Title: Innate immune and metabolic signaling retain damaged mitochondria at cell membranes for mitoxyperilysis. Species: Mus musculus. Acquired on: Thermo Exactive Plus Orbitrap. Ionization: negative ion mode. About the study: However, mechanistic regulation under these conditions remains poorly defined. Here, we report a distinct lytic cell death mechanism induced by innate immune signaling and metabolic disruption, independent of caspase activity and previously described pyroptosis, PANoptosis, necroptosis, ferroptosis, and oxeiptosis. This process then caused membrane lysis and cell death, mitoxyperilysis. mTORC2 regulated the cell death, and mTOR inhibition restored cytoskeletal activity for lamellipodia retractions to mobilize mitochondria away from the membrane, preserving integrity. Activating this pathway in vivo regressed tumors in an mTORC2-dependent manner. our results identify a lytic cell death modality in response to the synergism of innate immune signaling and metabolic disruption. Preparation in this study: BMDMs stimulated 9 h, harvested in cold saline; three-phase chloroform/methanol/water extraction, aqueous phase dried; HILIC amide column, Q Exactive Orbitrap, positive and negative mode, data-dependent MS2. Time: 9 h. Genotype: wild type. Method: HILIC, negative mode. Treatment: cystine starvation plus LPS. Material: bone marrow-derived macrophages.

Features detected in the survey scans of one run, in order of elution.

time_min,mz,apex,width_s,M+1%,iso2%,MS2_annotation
4.93,281.248,2.0e6,17,17,-,
4.93,390.268,1.2e6,10,19,4,
4.97,362.237,1.8e6,10,19,4,
5.09,255.233,4.7e7,17,17,1,
5.13,227.202,3.3e6,10,12,-,C14H27O2-
5.13,114.020,3.2e6,7,-,-,
5.18,199.170,1.7e6,12,10,-,
5.22,80.916,3.3e8,7,-,-,
5.22,78.919,3.2e8,7,-,-,
5.22,185.155,2.2e6,14,-,-,
5.22,100.004,1.8e6,7,-,-,
5.25,129.056,1.9e8,9,-,-,C6H9O3-
5.25,149.061,1.8e8,7,-,-,
5.25,121.029,1.8e8,7,8,-,
5.25,165.056,1.0e8,7,8,-,
5.25,157.123,4.8e7,9,7,-,C9H17O2-
5.25,115.040,2.6e7,9,-,-,
5.25,171.139,2.3e7,11,7,-,
5.25,193.052,1.9e7,7,-,-,
5.25,115.076,1.3e7,9,-,-,
5.25,143.071,1.3e7,7,-,-,
5.25,171.103,1.2e7,9,-,-,
5.25,201.113,1.0e7,7,-,-,
5.25,253.144,9.9e6,14,-,-,
5.25,143.108,9.3e6,9,6,-,C8H15O2-
5.25,173.118,8.2e6,7,-,-,
5.25,157.087,7.8e6,7,-,-,
5.25,301.165,5.8e6,7,-,-,
5.25,185.082,5.4e6,9,-,-,
5.25,209.155,5.4e6,7,-,-,
5.25,351.218,5.4e6,9,-,-,
5.25,271.227,5.3e6,7,-,-,
5.25,187.098,4.5e6,7,-,-,
5.25,180.034,4.4e6,9,-,-,
5.25,185.118,4.4e6,7,-,-,
5.25,159.066,3.8e6,9,-,-,
5.25,135.045,3.4e6,11,-,-,
5.25,163.040,3.4e6,7,-,-,
5.25,747.520,3.3e6,7,38,-,
5.25,87.045,3.1e6,9,-,-,
5.25,169.087,3.1e6,7,-,-,
5.25,248.080,3.1e6,11,-,-,
5.25,179.071,3.0e6,9,-,-,
5.25,192.034,3.0e6,7,-,-,
5.25,299.259,2.9e6,7,-,-,
5.25,216.981,2.6e6,9,-,-,
5.25,199.097,2.5e6,7,-,-,
5.25,173.082,2.4e6,7,-,-,
5.25,217.108,2.3e6,9,-,-,
5.25,101.061,2.3e6,9,-,-,
5.25,113.024,2.0e6,11,-,-,
5.25,269.139,1.9e6,11,-,-,
5.25,215.092,1.9e6,9,-,-,
5.25,213.149,1.8e6,9,-,-,
5.25,227.129,1.8e6,9,-,-,
5.25,183.102,1.7e6,9,-,-,
5.25,265.075,1.6e6,14,-,-,
5.25,229.144,1.6e6,9,-,-,
5.25,215.129,1.6e6,9,-,-,
5.25,243.123,1.5e6,9,-,-,
5.25,99.045,1.5e6,9,-,-,
5.25,484.275,1.4e6,9,-,-,
5.25,155.071,1.4e6,19,-,-,C8H11O3-
5.25,231.123,1.4e6,9,-,-,
5.25,297.243,1.4e6,9,-,-,
5.25,267.090,1.4e6,9,-,-,
5.25,397.165,1.4e6,9,-,-,
5.25,199.134,1.3e6,9,-,-,
5.25,259.118,1.3e6,9,-,-,
5.25,307.097,1.2e6,14,-,-,
5.25,269.212,1.2e6,9,-,-,
5.25,127.076,1.2e6,9,-,-,
5.25,111.045,1.2e6,11,-,-,
5.25,229.108,1.2e6,9,-,-,
5.25,141.092,1.2e6,9,-,-,
5.25,127.040,1.2e6,9,-,-,
5.25,245.139,1.1e6,9,-,-,
5.25,151.076,1.1e6,14,-,-,
5.25,155.108,1.1e6,9,-,-,
5.25,211.134,1.1e6,14,-,-,
5.29,297.134,3.7e7,7,15,-,C15H21O6-
5.29,116.929,2.3e7,28,-,-,
5.29,94.981,2.0e7,9,-,-,
5.29,131.071,1.9e7,7,5,-,C6H11O3-
5.29,357.155,1.4e7,7,16,-,C17H25O8-
5.29,73.029,5.7e6,9,-,-,
5.29,137.024,2.4e6,11,-,-,C7H5O3-
5.29,307.112,2.4e6,9,-,-,
5.29,463.264,2.4e6,9,35,-,
5.29,87.009,2.0e6,11,-,-,
5.29,427.197,1.8e6,11,-,-,
5.29,237.091,1.2e6,21,-,-,
5.29,204.066,1.1e6,9,-,-,
5.33,885.553,1.1e8,9,49,19,
5.33,883.538,4.5e7,9,52,-,
5.33,99.009,4.4e6,9,-,-,
5.33,131.035,3.2e6,11,-,-,
5.33,117.929,2.9e6,31,6,-,
5.33,869.559,2.5e6,9,-,-,
5.33,881.522,2.4e6,9,65,-,
5.33,871.538,2.3e6,9,48,-,
5.33,834.531,1.7e6,12,56,-,C46H78NO10P [M-H]-
5.33,843.543,1.2e6,7,60,-,
5.33,873.555,1.1e6,9,48,-,
5.36,857.522,1.2e7,9,49,24,
5.36,861.554,5.2e6,12,47,10,PI 36:2; C45H83O13P [M-H]-
5.36,60.017,1.7e6,24,-,-,
5.36,810.531,1.2e6,12,47,-,
5.40,129.019,4.3e7,26,5,1,C5H5O4-
5.40,85.029,3.1e7,26,4,-,
5.40,788.548,1.3e6,12,41,6,
5.40,786.532,1.1e6,12,49,-,
5.44,141.017,1.5e7,26,4,1,
5.44,121.041,1.3e6,12,-,-,
5.49,123.902,1.2e6,51,-,-,
5.61,82.954,1.8e6,44,-,-,
5.85,61.988,1.2e7,170,-,-,
5.85,110.976,1.6e6,121,-,-,
6.18,80.916,9.2e6,12,-,-,
6.18,78.919,9.0e6,12,-,-,
6.39,115.040,6.8e6,52,5,-,
6.89,283.264,1.7e6,55,18,2,
7.10,255.233,2.3e6,52,-,-,
7.39,157.123,1.2e6,17,7,-,
7.43,288.991,1.7e6,10,7,-,
7.55,80.916,2.9e8,12,-,-,
7.55,78.919,2.9e8,12,-,-,
7.55,169.849,4.0e6,19,1,26,
7.55,182.825,2.8e6,10,-,-,
7.55,167.851,2.7e6,22,1,-,
7.55,160.843,2.2e6,10,-,-,
7.55,184.823,1.2e6,10,-,-,
7.55,180.827,1.2e6,10,-,-,
7.67,122.976,3.1e6,131,-,-,
7.79,114.936,1.4e6,165,2,52,
7.91,129.056,5.5e7,15,7,-,
7.91,171.103,2.0e6,27,8,-,C9H15O3-
7.91,241.996,1.7e6,17,-,-,
7.91,293.175,1.3e6,12,15,-,C17H25O4-
7.96,161.024,6.0e6,12,8,-,
7.96,255.233,2.2e6,39,-,-,
7.96,283.264,1.5e6,39,16,2,
8.00,166.018,3.9e6,22,3,3,
8.08,116.929,9.2e6,80,-,-,
8.08,117.929,1.1e6,66,5,-,
8.12,141.017,3.2e6,27,3,-,
8.20,177.032,2.2e6,10,-,-,
8.28,125.900,2.4e6,22,-,-,
8.40,115.040,3.7e7,22,5,-,C5H7O3-
8.64,117.056,6.7e6,19,4,-,
8.68,94.981,1.1e6,19,-,-,
8.80,169.834,1.7e6,31,-,-,
8.80,167.837,1.5e6,33,-,-,
8.88,136.863,1.3e6,31,-,-,
8.96,332.059,2.5e7,19,12,38,C11H15N5O3S [M+Cl]-
9.04,92.928,1.6e7,38,-,-,
9.04,94.925,1.1e7,38,-,-,
9.04,134.865,6.1e6,38,-,-,
9.04,96.922,1.9e6,38,-,-,
9.04,136.863,1.5e6,10,-,-,
9.04,152.884,1.1e6,40,-,-,
9.12,333.111,4.2e6,17,14,30,
9.12,410.152,1.2e6,10,12,36,C16H29ClN3O5S-
9.16,192.067,8.9e6,7,9,-,
9.16,885.553,4.1e6,14,50,27,
9.16,883.538,1.2e6,26,53,-,
9.20,861.554,3.0e6,38,50,-,PI 36:2; C45H83O13P [M-H]-
9.20,857.522,2.0e6,12,44,-,
9.20,734.536,1.9e6,12,42,24,
9.20,859.539,1.1e6,36,50,-,
9.28,202.028,1.5e6,31,9,30,C8H9ClNO3-
9.32,138.056,3.7e6,45,5,-,
9.32,150.887,1.2e6,12,-,-,
9.40,129.019,8.5e7,36,6,1,
9.40,85.029,6.1e7,36,4,-,
9.40,166.051,1.9e7,29,8,-,Pyridoxal; C8H9NO3 [M-H]-
9.40,141.017,5.8e6,10,3,-,
9.40,281.028,2.3e6,14,10,-,
9.40,131.035,1.5e6,36,4,-,C5H7O4-
9.44,116.972,1.7e6,17,-,-,
9.48,192.049,2.3e7,14,10,3,C10H10NOS-
9.48,333.091,1.7e7,12,17,3,Penicillin G; C16H18N2O4S [M-H]-
9.48,289.101,4.0e6,14,13,5,C15H17N2O2S-
9.52,369.068,1.7e6,12,19,39,C16H18N2O4S [M+Cl]-
9.56,186.978,2.1e6,29,4,25,
9.60,94.981,1.6e6,41,-,-,
9.68,835.536,1.2e6,36,47,-,
9.72,125.900,1.8e6,67,-,-,
9.72,169.834,1.6e6,22,-,-,
9.72,167.837,1.4e6,33,-,-,
9.76,92.928,1.8e7,80,-,-,
9.76,94.925,1.2e7,80,-,-,
9.76,268.801,2.0e6,29,-,-,
9.76,136.863,1.6e6,29,-,-,
9.76,152.884,1.6e6,31,-,-,
9.76,150.887,1.5e6,29,-,-,
9.76,270.798,1.3e6,24,-,-,
9.76,266.803,1.2e6,26,-,-,
9.80,134.865,6.9e6,58,-,-,
9.80,178.051,6.2e6,17,8,-,
9.80,123.902,3.6e6,135,-,-,
9.80,96.922,2.0e6,80,-,-,
9.84,279.081,1.7e7,14,14,3,
9.84,509.288,4.9e6,10,25,-,
9.84,303.138,3.7e6,10,12,4,C13H23N2O4S-
9.84,339.115,1.2e6,10,10,29,
9.88,115.040,2.8e7,12,5,-,
9.88,125.900,1.6e6,29,-,-,
9.88,245.096,1.6e6,12,9,3,
9.92,117.056,9.5e6,12,4,-,
9.92,128.018,4.9e6,12,-,-,
9.92,172.007,1.9e6,12,5,3,
9.96,760.517,5.2e6,22,42,9,C40H76NO10P [M-H]-
9.96,788.548,3.9e6,26,44,12,
9.96,337.123,3.5e6,14,12,-,C16H21N2O4S-
9.96,555.273,3.3e6,10,27,3,LPG 22:6; C28H45O9P [M-H]-
9.96,786.532,2.5e6,24,42,-,
10.00,181.051,1.6e6,36,8,-,
10.00,732.484,1.4e6,22,44,-,
10.00,531.272,1.1e6,10,31,-,
10.04,332.059,1.0e7,26,10,36,C11H15N5O3S [M+Cl]-
10.08,509.288,6.2e6,10,25,4,
10.12,243.135,3.2e6,12,10,-,
10.12,277.059,2.8e6,38,8,29,
10.16,190.054,7.3e6,15,6,2,N-acetyl-dl-methionine; C7H13NO3S [M-H]-
10.16,134.895,5.8e6,85,-,-,
10.16,126.002,1.6e6,15,4,3,
10.20,136.892,1.8e6,55,-,-,
10.28,141.017,1.6e6,68,4,-,
10.32,168.067,1.9e7,51,8,-,
10.32,150.056,4.5e6,54,6,-,C8H8NO2-
10.32,204.043,1.9e6,49,6,29,C8H11ClNO3-
10.36,321.095,5.6e6,19,11,8,
10.36,357.071,1.2e6,17,10,37,
10.48,737.539,1.8e7,12,44,32,
10.48,761.585,6.4e6,12,43,9,
10.48,60.017,1.8e6,192,-,-,
10.56,709.508,1.4e6,12,38,32,
10.69,261.091,1.4e6,12,9,4,C10H17N2O4S-
10.73,263.044,1.3e6,39,8,30,
10.73,136.863,1.1e6,20,-,-,
10.85,810.532,1.1e6,22,45,-,
10.89,883.538,4.8e6,12,52,-,
10.89,464.314,3.4e6,10,21,3,C23H47NO6P-
10.89,192.067,3.3e6,20,9,-,
10.93,885.553,1.4e7,15,51,19,
10.93,737.539,8.4e6,10,43,27,
10.93,462.299,4.2e6,10,22,-,
10.93,761.584,1.9e6,10,41,11,
11.01,786.532,2.9e6,27,46,-,
11.01,857.522,2.6e6,10,48,-,
11.05,558.333,8.1e6,10,28,31,
11.05,436.283,7.5e6,12,22,3,C21H43NO6P-
11.05,582.378,1.4e6,10,30,-,LPC 18:0; C26H54NO7P [M+CH3COO]-
11.09,788.547,6.4e6,37,45,12,
11.09,760.517,5.2e6,27,45,8,C40H76NO10P [M-H]-
11.09,861.554,3.4e6,15,50,19,PI 36:2; C45H83O13P [M-H]-
11.09,556.318,2.2e6,10,25,27,
11.09,732.484,1.1e6,20,35,-,
11.21,530.301,7.2e6,10,25,32,
11.26,480.309,5.0e6,10,24,4,
11.26,178.051,4.9e6,12,10,-,
11.30,181.051,4.4e6,39,8,-,
11.30,478.293,1.6e6,10,23,-,
11.30,516.322,1.1e6,10,24,24,
11.34,243.135,2.6e6,20,9,-,
11.38,464.314,1.2e6,10,24,-,C23H47NO6P-
11.42,462.299,2.0e6,10,22,-,C23H45NO6P-
11.42,251.078,1.6e6,32,9,-,
11.42,452.278,1.3e6,10,22,-,LPE 16:0; C21H44NO7P [M-H]-
11.46,558.333,2.9e6,10,27,29,
11.50,436.283,3.2e6,10,21,-,C21H43NO6P-
11.63,530.301,2.5e6,7,25,31,
11.67,190.054,6.2e6,15,-,-,N-acetyl-dl-methionine; C7H13NO3S [M-H]-
11.67,480.309,1.9e6,10,24,-,
11.79,524.299,1.7e6,12,24,4,LPS 18:0; C24H48NO9P [M-H]-
11.91,599.320,1.2e7,10,29,5,LPI 18:0; C27H53O12P [M-H]-
11.91,619.290,2.4e6,10,30,-,LPI 20:4; C29H49O12P [M-H]-
11.95,597.304,3.5e6,12,28,-,LPI 18:1; C27H51O12P [M-H]-
11.99,311.140,1.6e6,19,16,-,C18H20N2O3 [M-H]-
11.99,585.341,1.3e6,10,27,5,C27H54O11P-
11.99,261.091,1.1e6,12,8,4,C10H17N2O4S-
12.15,135.031,8.7e7,24,6,-,
12.15,171.008,5.3e6,24,4,33,C5H4ClN4O-
12.23,279.039,4.2e7,24,10,32,
12.23,243.062,8.2e6,24,7,1,
12.35,277.155,5.5e6,14,13,1,
12.35,162.042,3.0e6,12,5,-,
12.39,136.863,1.2e6,36,-,-,
12.43,302.066,3.0e8,21,11,33,
12.43,134.047,1.2e7,24,5,-,
12.43,326.110,6.1e6,21,-,-,
12.43,303.064,4.4e6,21,-,-,
12.43,117.019,4.1e6,36,3,-,
12.43,266.089,3.4e6,21,9,-,
12.43,305.060,1.2e6,21,32,-,
12.47,261.091,1.8e6,14,8,3,C10H17N2O4S-
12.47,364.107,1.3e6,12,10,-,
12.59,187.042,1.7e6,19,5,-,
12.59,221.012,1.4e6,19,6,5,
12.59,251.078,1.4e6,24,-,-,
12.63,89.024,2.2e7,29,3,-,
12.67,524.298,1.2e6,12,24,5,LPS 18:0; C24H48NO9P [M-H]-
12.79,151.026,2.4e7,19,5,-,
12.91,218.103,3.6e7,34,10,1,pantothenic acid; C9H17NO5 [M-H]-
12.91,599.320,8.3e6,10,29,5,LPI 18:0; C27H53O12P [M-H]-
12.91,254.080,1.6e6,12,7,28,C9H17NO5 [M+Cl]-
12.95,157.037,1.4e7,24,4,-,C4H6N4O3 [M-H]-
12.95,619.290,2.1e6,10,30,-,LPI 20:4; C29H49O12P [M-H]-
12.99,597.304,2.7e6,10,30,-,
13.03,196.073,1.2e6,22,-,-,
13.16,277.155,3.5e6,17,13,1,C15H21N2O3-
13.20,136.863,2.2e6,39,-,-,
13.32,164.839,1.5e6,27,-,-,
13.40,135.031,5.0e6,14,-,-,
13.40,268.071,3.2e6,31,8,-,
13.52,159.845,2.5e6,41,-,-,
13.56,243.171,9.9e6,26,12,1,C12H23N2O3-
13.60,557.331,1.9e6,12,25,4,C25H45N6O8-
13.64,135.031,4.2e6,9,-,-,
13.71,267.073,3.5e8,31,11,1,
13.71,694.879,2.0e6,12,70,-,
13.75,303.050,7.5e7,31,11,34,
13.75,164.836,6.4e6,43,-,-,
13.83,166.834,1.2e6,17,-,-,
13.87,174.046,7.6e6,10,4,65,
13.91,327.135,7.1e6,14,19,1,
14.03,132.886,1.8e6,36,7,9,
14.07,263.140,2.5e6,14,12,1,Valylphenylalanine; C14H20N2O3 [M-H]-
14.15,293.150,2.2e6,14,15,-,
14.15,302.151,1.6e6,10,17,-,
14.23,796.912,3.7e6,12,79,-,
14.27,130.889,4.8e6,41,10,-,
14.27,128.892,4.4e6,43,-,-,
14.31,134.865,1.4e7,38,-,-,
14.31,132.868,1.3e7,112,-,-,
14.31,170.833,5.4e6,24,-,-,
14.31,136.863,3.7e6,62,-,-,
14.31,146.867,3.6e6,31,-,-,
14.31,144.870,3.4e6,29,-,-,
14.31,168.836,3.0e6,21,-,-,
14.31,203.082,2.9e6,14,9,-,Tryptophan; C11H12N2O2 [M-H]-
14.31,172.830,2.4e6,24,9,29,
14.35,229.155,1.2e7,9,10,-,C11H21N2O3-
14.35,261.127,1.1e6,14,11,-,
14.39,159.845,2.1e7,31,-,-,
14.39,164.072,1.3e7,14,8,-,
14.39,830.961,2.0e6,21,79,-,
14.39,291.944,1.2e6,12,10,64,
14.51,775.907,1.0e7,12,81,-,
14.51,136.863,2.5e6,38,-,-,
14.51,293.150,1.3e6,12,-,-,
14.55,166.835,3.8e7,28,-,-,
14.55,161.842,2.3e7,31,-,-,
14.55,163.839,1.2e7,28,-,-,
14.55,168.832,8.9e6,28,-,-,
14.55,130.087,7.5e6,9,3,-,
14.55,256.059,2.5e6,12,7,25,
14.55,165.837,2.5e6,26,-,-,
14.55,817.953,2.1e6,19,72,-,
14.55,263.097,1.2e6,12,-,-,
14.63,278.054,2.6e6,12,9,30,
14.74,108.902,9.7e7,12,-,-,
14.74,110.899,7.5e7,12,-,-,
14.74,112.896,1.4e7,12,-,-,
14.74,332.697,9.3e6,9,-,-,
14.74,258.764,8.0e6,9,-,-,
14.74,334.694,7.1e6,9,-,-,
14.74,184.832,6.3e6,12,-,-,
14.74,182.834,6.1e6,12,-,-,
14.74,256.767,5.2e6,9,-,-,
14.74,330.699,4.7e6,9,-,-,
14.74,260.761,4.4e6,9,-,-,
14.74,336.691,2.7e6,9,-,-,
14.74,406.629,2.1e6,9,-,-,
14.74,408.626,2.0e6,9,-,-,
14.74,482.559,1.9e6,9,-,-,
14.74,480.561,1.7e6,9,-,-,
14.74,556.492,1.5e6,9,-,-,
14.74,484.556,1.5e6,9,-,-,
14.74,186.829,1.5e6,12,-,-,
14.74,558.489,1.4e6,9,-,-,
14.74,410.624,1.2e6,9,-,-,
14.86,130.087,3.5e6,12,-,-,
14.86,775.907,1.5e6,12,76,-,
14.90,162.839,3.5e8,42,-,-,
14.90,160.842,3.3e8,38,-,-,
14.90,164.837,1.5e8,17,-,-,
14.90,166.835,2.4e7,14,-,-,
14.90,158.847,2.0e7,38,-,-,
14.90,256.059,2.4e6,12,9,27,
14.90,195.811,2.1e6,33,-,-,
14.90,144.870,1.5e6,12,-,-,
14.90,134.866,1.4e6,19,-,-,
14.94,282.084,6.1e6,12,-,-,
14.94,318.061,4.2e6,12,-,-,
14.94,197.808,3.0e6,33,1,37,
14.94,320.058,1.3e6,9,-,-,
15.06,504.629,6.5e6,25,-,-,
15.06,620.548,3.4e6,20,-,-,
